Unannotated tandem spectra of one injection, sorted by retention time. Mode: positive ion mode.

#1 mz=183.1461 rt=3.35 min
156.1385 <999>
141.9599 <315>
159.9703 <209>
157.1456 <157>
97.9694 <136>
143.0860 <125>
113.9648 <74>
126.0786 <67>
96.9955 <60>
93.0338 <58>
161.9814 <55>
142.9964 <49>
137.9638 <47>
155.9673 <44>

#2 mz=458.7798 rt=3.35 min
133.0856 <999>
177.1120 <558>
450.2749 <265>
221.1389 <262>
89.0603 <255>
243.1512 <214>
265.1676 <115>
450.7845 <103>
239.1480 <99>
232.1260 <85>
87.0470 <74>
406.2505 <61>
353.2091 <53>
221.1631 <52>
178.1133 <50>
277.1713 <50>
135.0903 <50>
245.1847 <50>
441.2655 <49>
407.2415 <49>
179.1266 <47>
102.0670 <46>

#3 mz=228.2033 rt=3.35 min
172.1225 <999>
209.0068 <883>
211.1713 <836>
186.9519 <743>
169.0129 <593>
133.0945 <139>

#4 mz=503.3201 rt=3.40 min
133.0862 <999>
494.8174 <270>
298.1541 <218>
175.0401 <210>
133.1048 <197>
177.1101 <189>
397.2976 <187>
424.5011 <185>
87.0442 <171>
353.2529 <163>
185.1256 <161>
350.2192 <155>
175.0943 <153>
266.1918 <153>
483.7212 <147>
296.1240 <145>
460.9811 <145>
472.3006 <145>
260.0562 <141>
369.1720 <141>
361.1671 <139>
325.0237 <133>

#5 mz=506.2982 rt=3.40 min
177.1049 <999>
450.5410 <856>
503.3477 <730>
117.0905 <699>
457.2027 <699>
288.1982 <630>
420.2483 <612>
436.2529 <599>
207.1228 <587>
241.9623 <531>
486.2613 <512>
294.0811 <493>
220.1306 <487>
175.0948 <468>
504.3016 <468>
351.8766 <456>
409.1638 <437>
307.1783 <431>
348.1464 <425>
222.1394 <418>
252.0422 <418>
133.0850 <387>

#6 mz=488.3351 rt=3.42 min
133.0846 <999>
471.3154 <985>
177.1095 <680>
221.1407 <429>
472.3319 <341>
480.8281 <310>
193.0479 <281>
191.1285 <265>
396.0683 <260>
219.1302 <254>
297.1839 <254>
178.1141 <242>
279.1215 <236>
473.2814 <231>
211.1418 <229>
233.1408 <225>
472.2891 <220>
207.1172 <218>
102.0662 <215>
89.0631 <207>
450.2850 <202>
235.1156 <198>

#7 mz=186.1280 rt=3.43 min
163.1118 <999>
186.1314 <884>
145.1149 <403>
167.1065 <276>
127.0927 <233>
165.1214 <210>
181.1246 <210>
127.1091 <196>
145.9307 <193>
164.1153 <184>
143.9616 <181>
142.9631 <144>

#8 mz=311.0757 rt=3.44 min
156.0768 <999>
156.0107 <461>
173.0587 <230>
245.1047 <227>
108.0469 <215>
218.0217 <203>
92.0506 <128>
154.0625 <125>
230.0735 <125>
157.0137 <113>
155.0686 <107>
219.0222 <76>
291.1899 <68>
108.0312 <66>
220.0972 <66>
157.0796 <61>
229.1547 <61>
302.1269 <56>
127.9676 <54>
199.9829 <53>
125.0589 <53>
141.0538 <48>

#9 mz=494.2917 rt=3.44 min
133.0867 <999>
89.0605 <534>
177.1121 <354>
199.1279 <181>
102.0675 <170>
193.0451 <121>
221.1350 <116>
475.2220 <111>
146.0992 <109>
483.2880 <103>
203.1230 <102>
90.0598 <97>
282.1045 <91>
428.7674 <90>
113.0568 <87>
243.1524 <86>
476.2304 <83>
266.1642 <78>
405.2234 <78>
491.3293 <76>
350.2120 <75>
130.0813 <73>

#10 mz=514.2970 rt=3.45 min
133.0865 <999>
89.0601 <714>
505.2893 <596>
221.1353 <430>
177.1111 <407>
333.0585 <386>
502.8187 <353>
514.2906 <341>
512.1787 <310>
503.8130 <298>
503.3245 <273>
254.1438 <228>
252.1754 <215>
371.2243 <212>
504.3386 <212>
219.0939 <210>
435.7588 <210>
133.1136 <205>
486.5640 <194>
506.3147 <187>
210.1136 <181>
275.1480 <176>

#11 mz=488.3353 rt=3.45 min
177.1116 <999>
133.1039 <534>
115.0605 <473>
471.3130 <380>
133.0848 <369>
148.1057 <350>
307.2217 <342>
421.9797 <342>
227.1460 <334>
233.0670 <334>
279.1763 <327>
474.2524 <319>
237.0866 <315>
472.3272 <300>
250.1714 <292>
255.1340 <288>
308.2023 <288>
159.0886 <280>
207.1192 <277>
341.1681 <269>
451.0688 <265>
336.2137 <261>

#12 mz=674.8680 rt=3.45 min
133.0860 <999>
666.3723 <687>
666.8689 <636>
655.3874 <531>
674.8681 <480>
89.0602 <443>
664.3926 <411>
672.4084 <392>
177.1219 <389>
672.9172 <380>
221.1082 <355>
658.5157 <338>
333.0620 <332>
371.2319 <329>
393.2079 <324>
628.3242 <318>
199.0977 <312>
219.1329 <281>
338.1911 <281>
90.0660 <278>
225.1092 <278>
187.0892 <275>

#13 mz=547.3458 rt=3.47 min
133.0843 <999>
538.8337 <581>
539.3341 <502>
89.0574 <456>
538.5062 <342>
527.2772 <286>
464.2078 <283>
353.2205 <248>
539.8440 <248>
237.1162 <242>
482.2750 <242>
325.1435 <231>
333.0664 <231>
526.3068 <231>
265.1668 <228>
350.2166 <216>
441.2613 <213>
530.3036 <213>
545.2736 <213>
524.8372 <207>
115.9606 <205>
213.1084 <205>

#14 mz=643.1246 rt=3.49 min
333.0618 <999>
334.0609 <161>
228.1299 <104>
335.0611 <87>
395.0919 <82>
263.1369 <80>
636.0023 <76>
536.2818 <75>
281.8900 <70>
641.3638 <68>
313.2115 <66>
627.2199 <66>
538.7999 <64>
640.3795 <64>
374.0943 <62>
466.2139 <60>
622.2545 <60>
557.8831 <57>
424.2209 <56>
502.3273 <54>
525.1198 <53>
239.9961 <48>

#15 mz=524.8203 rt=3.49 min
89.0590 <999>
133.0856 <940>
177.1098 <652>
199.1283 <429>
221.1343 <353>
504.3099 <339>
516.2984 <330>
486.5728 <319>
339.7116 <316>
311.0830 <302>
243.1490 <288>
524.8196 <282>
239.1598 <277>
244.1495 <268>
220.1219 <257>
228.1306 <237>
490.0243 <237>
322.9857 <231>
281.1678 <212>
283.1807 <200>
90.0632 <198>
151.1511 <198>

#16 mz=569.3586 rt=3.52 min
569.3658 <999>
133.0838 <672>
177.1087 <580>
89.0613 <542>
566.2759 <503>
560.8577 <468>
173.0947 <450>
265.1620 <447>
155.0998 <405>
122.0659 <394>
538.3265 <352>
365.1538 <348>
547.2477 <341>
354.2295 <320>
219.1167 <317>
342.8437 <317>
178.1183 <306>
383.2274 <274>
543.1816 <274>
360.0832 <257>
523.2390 <257>
567.2774 <253>

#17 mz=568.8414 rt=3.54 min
133.0861 <999>
177.1114 <563>
89.0599 <311>
221.1396 <266>
134.0943 <135>
175.0945 <134>
131.0698 <125>
560.3420 <120>
566.2780 <110>
353.2135 <105>
310.1951 <104>
144.0812 <104>
124.0804 <95>
397.2376 <83>
87.0420 <80>
210.1111 <79>
560.8630 <79>
567.3102 <73>
155.0987 <72>
239.1478 <64>
188.1165 <64>
243.1462 <62>

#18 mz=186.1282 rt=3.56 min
163.1138 <999>
127.0932 <456>
145.1037 <351>
145.9283 <335>
123.1153 <303>
163.9379 <290>
119.0583 <260>
163.0069 <238>
79.0117 <228>
99.0601 <225>
117.9846 <225>
128.0983 <221>
97.9684 <169>
146.0992 <140>

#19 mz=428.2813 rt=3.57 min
411.2587 <999>
428.2830 <622>
412.2703 <521>
155.0964 <488>
183.0783 <330>
133.0866 <303>
406.8915 <299>
249.1716 <293>
365.1111 <293>
321.2136 <282>
175.0969 <266>
365.2014 <232>
413.3026 <198>
228.1152 <195>
260.9969 <185>
142.9411 <182>
345.3257 <182>
80.9488 <178>
409.2255 <178>
300.1619 <168>
348.2048 <165>
391.4094 <165>

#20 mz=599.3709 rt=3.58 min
133.0869 <999>
599.3770 <870>
177.1104 <473>
591.3717 <360>
590.8729 <314>
593.3398 <260>
134.0916 <200>
265.1603 <151>
222.1407 <131>
216.1090 <126>
295.7050 <121>
596.3430 <115>
131.0748 <106>
221.1421 <106>
383.7441 <106>
593.8504 <106>
155.0961 <101>
309.1891 <97>
518.6153 <96>
232.1274 <88>
394.1973 <85>
503.3124 <82>

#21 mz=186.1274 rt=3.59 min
186.1291 <999>
115.9634 <364>
163.1136 <364>
99.0683 <340>
127.0910 <242>
164.1183 <242>
121.0795 <141>
75.0277 <121>
144.8332 <97>
163.0719 <53>

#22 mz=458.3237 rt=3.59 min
205.1439 <999>
441.3096 <797>
442.3064 <774>
175.0990 <663>
456.3093 <515>
348.1927 <480>
215.1394 <374>
249.1761 <370>
337.1497 <359>
231.0112 <355>
244.0952 <355>
351.2222 <336>
191.1263 <320>
115.1044 <301>
219.1016 <301>
378.2368 <301>
177.1163 <286>
455.2007 <286>
219.1407 <282>
281.1977 <282>
384.2811 <282>
354.0357 <252>

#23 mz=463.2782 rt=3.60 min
80.0576 <999>
339.1960 <972>
133.0841 <909>
445.2419 <873>
177.1015 <819>
461.2935 <792>
257.1617 <738>
220.1517 <675>
400.2564 <657>
256.1182 <621>
335.1345 <585>
366.1325 <558>
279.2025 <531>
228.1178 <522>
276.8192 <522>
313.1897 <513>
445.2850 <504>
312.2521 <495>
352.8784 <441>
198.1257 <405>
406.2219 <405>
427.2354 <324>

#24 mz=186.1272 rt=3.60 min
163.1142 <999>
127.0940 <979>
146.1049 <571>
145.1017 <396>
102.0380 <324>
139.9780 <315>
164.1132 <276>
145.1212 <191>
163.8625 <156>
163.8364 <84>

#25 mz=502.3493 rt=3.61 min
485.3315 <999>
502.3534 <594>
205.1439 <463>
486.3320 <343>
115.0751 <314>
424.9449 <193>
147.1054 <191>
231.0716 <184>
265.1579 <170>
100.0755 <166>
297.2379 <166>
294.1905 <154>
432.2185 <151>
176.0766 <147>
135.0719 <145>
500.3376 <138>
220.1793 <135>
305.1678 <133>
393.1369 <133>
419.2481 <131>
249.1708 <124>
361.8635 <124>

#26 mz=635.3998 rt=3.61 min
133.0868 <999>
626.9039 <953>
240.1446 <421>
138.0655 <383>
266.1800 <358>
556.2984 <351>
230.1496 <326>
633.4064 <326>
569.8196 <322>
402.2395 <319>
632.2908 <301>
201.1214 <290>
156.0812 <283>
169.0984 <280>
243.1503 <280>
618.3257 <280>
605.3781 <273>
221.1409 <262>
353.1314 <241>
229.1271 <237>
528.1340 <237>
333.1802 <230>

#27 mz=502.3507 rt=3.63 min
485.3298 <999>
101.0591 <497>
486.3421 <448>
370.8892 <396>
147.1020 <390>
307.2093 <362>
250.1434 <330>
183.0462 <299>
206.1461 <264>
191.1366 <258>
294.9253 <250>
500.3423 <250>
129.0562 <241>
283.1649 <232>
465.2825 <232>
103.0762 <227>
416.3098 <227>
159.0844 <224>
337.1138 <221>
388.1729 <218>
272.1480 <215>
277.1536 <215>

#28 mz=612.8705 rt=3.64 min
89.0603 <999>
103.0390 <775>
175.1264 <756>
133.0866 <661>
133.1112 <636>
173.0792 <487>
547.3546 <487>
506.3490 <477>
413.0746 <472>
178.1121 <457>
168.0610 <447>
371.1607 <432>
137.0585 <422>
373.0000 <398>
266.0814 <388>
516.1906 <388>
109.1037 <378>
131.0660 <373>
404.9951 <363>
429.2101 <363>
579.2623 <358>
573.8284 <338>

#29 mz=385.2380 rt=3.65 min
385.2429 <999>
175.1167 <123>
308.1880 <35>
140.0791 <35>
350.2059 <33>
193.0548 <32>
158.0985 <29>
210.1507 <26>
133.0960 <24>
167.1053 <24>
333.2117 <24>
321.2111 <23>
113.0705 <23>
227.1765 <22>
326.1974 <22>
130.0997 <22>
239.1380 <22>
165.0952 <20>
135.1196 <19>
342.0564 <18>
197.1319 <17>
305.1868 <16>

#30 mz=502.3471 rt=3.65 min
485.3349 <999>
147.1034 <539>
103.0737 <408>
500.3343 <377>
161.1194 <302>
213.1209 <240>
500.1601 <240>
203.1258 <235>
264.2290 <222>
440.8206 <215>
235.1011 <213>
293.1873 <213>
191.1312 <211>
486.3349 <209>
159.1046 <202>
484.2617 <195>
427.2814 <171>
443.2793 <166>
445.1873 <166>
355.1166 <164>
465.3222 <162>
230.0468 <158>

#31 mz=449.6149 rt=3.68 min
89.0627 <999>
133.0866 <899>
177.1102 <853>
124.0801 <550>
134.0930 <343>
160.0418 <315>
265.1675 <248>
200.1313 <245>
243.1552 <212>
102.0656 <203>
166.1018 <201>
176.0949 <195>
175.0950 <191>
286.0341 <182>
219.1328 <178>
154.0996 <167>
161.0932 <165>
441.2784 <163>
333.2005 <154>
344.9652 <144>
221.1303 <142>
367.1125 <140>

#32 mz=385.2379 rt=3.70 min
175.1188 <999>
176.1165 <260>
210.1525 <169>
158.0882 <161>
367.2720 <149>
350.2081 <135>
308.1907 <118>
368.2183 <113>
367.2335 <98>
340.2515 <84>
166.0865 <80>
113.0885 <76>
193.1203 <74>
133.0980 <70>
95.1146 <69>
220.1309 <65>
231.1354 <65>
323.1838 <65>
367.1677 <65>
321.1594 <60>
350.2374 <60>
374.6963 <60>

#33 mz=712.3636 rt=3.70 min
193.0473 <999>
237.0737 <759>
281.1018 <306>
695.3380 <303>
709.9390 <255>
705.0507 <227>
228.1199 <219>
710.4337 <219>
448.2304 <217>
129.1003 <200>
467.3060 <189>
700.9437 <184>
407.1047 <176>
242.1025 <170>
696.3434 <165>
589.3647 <163>
527.6425 <162>
104.0521 <160>
354.1999 <152>
594.6146 <152>
701.4357 <152>
90.0669 <149>

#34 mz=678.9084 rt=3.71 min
133.0835 <999>
327.2249 <447>
678.9085 <441>
670.9012 <424>
508.7409 <394>
647.9838 <367>
102.0706 <353>
310.2078 <336>
195.0965 <323>
299.0284 <323>
143.0871 <296>
293.2014 <286>
342.0767 <272>
385.2419 <269>
500.2127 <269>
181.0942 <266>
265.1588 <256>
427.2001 <249>
544.3458 <249>
295.1171 <246>
362.2299 <239>
646.0055 <235>

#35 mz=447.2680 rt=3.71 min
89.0602 <999>
133.0862 <517>
177.1139 <442>
221.1444 <227>
398.1465 <216>
292.1847 <180>
155.0979 <174>
230.0952 <171>
103.0285 <162>
445.1822 <162>
223.0977 <154>
195.1043 <149>
266.9130 <143>
189.0388 <137>
283.1630 <126>
424.1457 <123>
390.2147 <104>
243.1532 <103>
293.2093 <101>
117.0919 <98>
251.1272 <98>
225.0229 <95>

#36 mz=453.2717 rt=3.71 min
133.0848 <999>
89.0618 <758>
228.1238 <369>
221.1370 <346>
177.1149 <286>
134.0880 <224>
161.0798 <220>
215.1244 <201>
227.0754 <181>
298.1642 <181>
394.9898 <171>
155.0942 <164>
430.1725 <164>
178.1122 <162>
206.1323 <160>
265.1700 <158>
353.2393 <149>
87.0445 <143>
440.2497 <122>
170.0785 <117>
323.2303 <113>
337.1529 <113>

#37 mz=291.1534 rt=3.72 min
291.1566 <999>
245.1605 <363>
165.0758 <187>
190.0567 <131>
203.1371 <124>
186.1222 <122>
189.0866 <110>
187.1165 <109>
228.1525 <107>
121.0122 <102>
256.1447 <100>
175.1083 <99>
217.1486 <96>
227.1414 <94>
155.0677 <92>
171.0815 <92>
163.0760 <91>
289.1089 <85>
251.9740 <77>
169.0955 <67>
183.1069 <67>
273.1687 <32>

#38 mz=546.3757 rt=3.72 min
133.0924 <999>
228.1179 <763>
131.0820 <756>
407.2563 <714>
293.1844 <699>
482.4714 <685>
177.1118 <671>
529.4857 <664>
338.0279 <628>
529.3813 <628>
147.1021 <599>
393.9555 <585>
235.1423 <578>
544.3339 <571>
531.3409 <542>
205.1317 <535>
449.9992 <521>
530.3719 <507>
543.4679 <478>
473.7220 <450>
544.3701 <443>
147.0786 <428>

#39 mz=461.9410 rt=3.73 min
133.0852 <999>
177.1127 <485>
221.1362 <304>
89.0622 <263>
265.1679 <253>
178.1280 <234>
309.1922 <196>
124.0822 <177>
155.0960 <173>
407.2273 <162>
99.0424 <160>
390.0989 <160>
189.1206 <158>
419.9987 <158>
347.1843 <156>
367.2405 <156>
389.9111 <150>
199.1194 <146>
459.8965 <137>
175.0887 <131>
227.1419 <131>
401.2577 <127>

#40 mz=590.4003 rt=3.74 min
590.4075 <999>
147.1009 <225>
89.0591 <200>
573.3896 <192>
191.1289 <174>
409.2787 <173>
228.1205 <167>
221.1289 <142>
240.1108 <128>
228.1458 <121>
251.0705 <115>
588.4148 <113>
235.1583 <111>
103.0772 <102>
249.1823 <102>
351.2362 <98>
587.3498 <98>
115.0764 <91>
133.1149 <91>
381.1331 <89>
332.2464 <84>
321.1972 <77>

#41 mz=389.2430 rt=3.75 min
389.2471 <999>
173.0854 <100>
279.8788 <87>
353.1296 <81>
306.9321 <77>
271.0848 <75>
373.1826 <75>
299.1011 <74>
171.9670 <70>
385.0072 <69>
204.0291 <65>
131.0693 <64>
370.6543 <64>
325.2150 <61>
167.1055 <60>
368.1807 <57>
325.0846 <56>
346.1752 <55>
347.1698 <51>
337.1945 <46>
147.0670 <43>
319.8116 <40>

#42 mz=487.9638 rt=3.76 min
133.0849 <999>
177.1109 <788>
309.1850 <466>
115.0737 <446>
221.1371 <369>
370.2762 <320>
195.0962 <291>
486.2914 <264>
265.1565 <252>
399.2098 <240>
350.1764 <235>
296.0282 <228>
440.0291 <221>
364.2147 <211>
174.0515 <206>
83.0478 <194>
250.0538 <192>
443.0074 <187>
282.1865 <184>
375.7174 <179>
87.0406 <175>
134.0880 <175>

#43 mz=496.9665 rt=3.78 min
133.0868 <999>
177.1131 <950>
89.0607 <535>
221.1374 <535>
210.1204 <191>
124.0775 <177>
168.1169 <177>
190.1252 <170>
101.0602 <167>
486.9606 <167>
203.1226 <162>
479.2893 <156>
75.0726 <151>
397.2453 <149>
215.1316 <146>
352.1801 <143>
458.2596 <141>
90.0635 <128>
495.2045 <128>
195.1147 <125>
162.1164 <112>
474.1191 <112>

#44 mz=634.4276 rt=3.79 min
632.3715 <999>
293.1928 <951>
527.9565 <897>
617.3968 <862>
619.3981 <718>
457.2921 <694>
632.4206 <688>
600.3218 <682>
189.1151 <664>
177.1092 <622>
131.0740 <592>
557.3123 <586>
607.6843 <580>
405.1541 <556>
575.1686 <538>
307.2130 <532>
353.2284 <532>
87.0434 <526>
618.3740 <526>
159.0744 <502>
422.6745 <502>
511.3394 <473>

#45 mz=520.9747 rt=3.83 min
133.0860 <999>
89.0598 <823>
177.1132 <410>
155.0956 <319>
199.1293 <228>
452.7926 <218>
219.1285 <198>
260.1369 <181>
175.0987 <176>
233.0691 <176>
193.0494 <170>
294.1317 <156>
164.1018 <150>
333.1682 <145>
519.3166 <145>
132.0873 <140>
263.1226 <138>
159.1055 <134>
397.2310 <134>
263.1541 <130>
274.1038 <123>
311.1208 <123>

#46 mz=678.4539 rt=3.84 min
144.1153 <999>
133.0799 <903>
626.1462 <863>
589.1436 <855>
652.8047 <831>
502.2360 <783>
244.1370 <767>
103.0780 <743>
249.1368 <727>
235.1594 <703>
229.1407 <671>
200.0603 <631>
509.1982 <623>
403.2103 <599>
295.2134 <583>
352.1311 <575>
197.1642 <567>
496.2596 <527>
207.1267 <519>
427.1199 <519>
464.7758 <519>
660.1583 <495>

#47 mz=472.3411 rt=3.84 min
455.3206 <999>
472.3459 <990>
456.3255 <389>
219.1548 <338>
205.1485 <329>
103.0743 <299>
156.9849 <263>
273.1009 <253>
269.2251 <250>
267.1227 <245>
321.2320 <223>
101.0590 <220>
165.1142 <220>
384.0719 <211>
468.8663 <211>
201.1472 <205>
194.0537 <196>
332.1500 <196>
117.0924 <187>
147.1021 <178>
381.1589 <175>
437.1387 <160>

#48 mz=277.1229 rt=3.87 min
157.0500 <999>
203.0897 <408>
214.1570 <185>
129.0148 <172>
200.0983 <135>
212.1514 <135>
260.0989 <128>
157.0255 <121>
115.0384 <113>
204.9270 <88>
205.0835 <62>
234.9582 <40>

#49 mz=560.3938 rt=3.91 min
560.3997 <999>
543.3820 <661>
191.1263 <293>
466.2567 <225>
558.3864 <182>
219.1764 <179>
433.4984 <173>
221.1430 <170>
160.9973 <168>
147.1024 <166>
544.3688 <166>
333.1948 <161>
161.1171 <157>
127.0709 <152>
177.1090 <152>
250.9102 <145>
277.2005 <141>
459.2947 <138>
99.0444 <131>
166.0975 <129>
205.1421 <129>
243.1221 <129>

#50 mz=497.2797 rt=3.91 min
193.0552 <999>
133.0845 <635>
147.1043 <632>
237.0767 <334>
189.0428 <328>
292.1677 <321>
475.0704 <301>
140.0605 <291>
343.2159 <287>
317.7150 <277>
370.1432 <264>
169.0176 <261>
205.1427 <257>
451.1381 <257>
453.3141 <254>
247.1681 <247>
281.1039 <244>
452.0945 <241>
103.0754 <230>
369.1557 <217>
428.1787 <200>
186.9967 <197>

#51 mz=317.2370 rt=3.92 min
198.1856 <999>
199.1919 <157>

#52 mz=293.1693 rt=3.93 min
247.1681 <999>
293.1725 <337>
229.1544 <202>
275.1643 <162>
248.1702 <119>
247.2045 <110>
288.1965 <76>
171.1148 <70>
194.9915 <63>
203.0927 <63>
231.1663 <63>
198.9231 <61>
257.1493 <61>
161.1277 <57>
275.2580 <57>
157.0479 <55>
157.1027 <54>
125.0959 <53>
245.1905 <53>
210.1496 <52>
219.1367 <46>
206.1362 <46>

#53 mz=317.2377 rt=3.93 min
198.1844 <999>
317.2390 <297>
189.1319 <116>
199.1925 <78>
245.0714 <56>
121.1008 <51>
197.0915 <43>
173.1286 <41>
271.1870 <41>

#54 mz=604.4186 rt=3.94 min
604.4219 <999>
133.0864 <377>
265.1595 <335>
351.2331 <291>
103.0367 <268>
103.0787 <268>
173.0544 <268>
561.2370 <257>
587.4059 <254>
240.1337 <224>
89.0662 <208>
602.3635 <206>
257.1637 <199>
420.0772 <199>
195.1376 <197>
182.0863 <194>
353.2276 <192>
311.1966 <190>
134.0806 <183>
279.2334 <176>
147.1022 <171>
266.1710 <166>

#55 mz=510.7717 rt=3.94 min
193.0471 <999>
237.0896 <266>
221.1338 <250>
133.0925 <198>
508.2447 <176>
227.1268 <172>
409.2772 <162>
149.0247 <155>
121.1106 <150>
117.0542 <140>
325.1253 <138>
448.8933 <135>
430.2563 <131>
463.2155 <131>
282.1063 <126>
203.1211 <124>
286.8097 <123>
229.1218 <119>
347.6776 <118>
454.9052 <118>
101.0602 <116>
144.1022 <116>

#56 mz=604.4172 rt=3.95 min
587.3992 <999>
602.4033 <645>
205.1430 <539>
103.0763 <521>
588.4051 <430>
117.0966 <322>
147.1007 <308>
193.0517 <303>
228.1182 <295>
265.1662 <285>
588.3668 <260>
262.1773 <254>
219.1243 <247>
131.1164 <245>
103.0428 <231>
543.4178 <231>
365.2557 <229>
507.4865 <224>
89.0587 <215>
192.1270 <215>
388.2361 <206>
601.6866 <204>

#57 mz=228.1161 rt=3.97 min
228.1195 <999>
141.9597 <110>
97.0702 <106>
181.9523 <92>
224.0111 <89>
175.1443 <88>
189.0192 <29>

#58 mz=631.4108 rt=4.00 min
424.3035 <999>
103.0736 <877>
249.1716 <785>
243.1110 <747>
248.0799 <709>
428.2389 <709>
351.2352 <701>
351.1427 <679>
424.1851 <679>
597.2493 <679>
205.1372 <663>
594.5641 <663>
191.1171 <656>
515.2374 <610>
328.8966 <602>
557.3156 <602>
292.0589 <549>
397.2032 <549>
552.9530 <549>
318.2245 <541>
393.1591 <534>
413.2790 <534>

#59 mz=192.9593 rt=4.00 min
192.9598 <999>
174.9514 <751>
141.0050 <239>
148.9699 <142>
123.0540 <87>
133.0651 <81>
110.9989 <78>
146.9614 <74>
176.9496 <65>
135.0410 <60>
175.9739 <55>

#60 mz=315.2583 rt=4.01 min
212.2006 <999>
213.2034 <150>

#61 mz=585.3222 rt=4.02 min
133.0854 <999>
237.0753 <972>
194.0503 <493>
576.8077 <369>
583.7955 <336>
296.7053 <330>
93.0682 <294>
577.3221 <276>
368.8694 <266>
434.1114 <263>
193.0491 <254>
485.2841 <242>
497.1154 <242>
191.1291 <239>
561.1741 <239>
193.0258 <233>
415.2469 <227>
177.1107 <221>
325.1519 <221>
248.1194 <218>
325.1315 <212>
200.8322 <209>

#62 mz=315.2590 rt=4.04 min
212.1981 <999>
213.2010 <280>
198.1308 <118>
211.1477 <111>
109.1019 <101>
214.2068 <94>
185.1356 <92>
266.1052 <91>
270.1740 <87>
227.1379 <85>
280.1984 <78>
297.2095 <74>
273.9563 <69>
294.0191 <67>
276.0515 <53>
256.1321 <49>

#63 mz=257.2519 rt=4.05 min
257.2512 <999>
239.1568 <239>
138.8886 <226>
214.2169 <223>
212.2007 <218>
243.0113 <202>
214.2575 <192>
221.0571 <192>
221.1561 <176>
163.0746 <174>
241.1792 <166>
254.1313 <47>

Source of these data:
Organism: Homo sapiens
MS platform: maXis
Preparation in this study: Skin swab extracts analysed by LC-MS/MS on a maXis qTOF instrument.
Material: skin swab extract
Study: skin swabs
Keywords: skin swabs, lesions
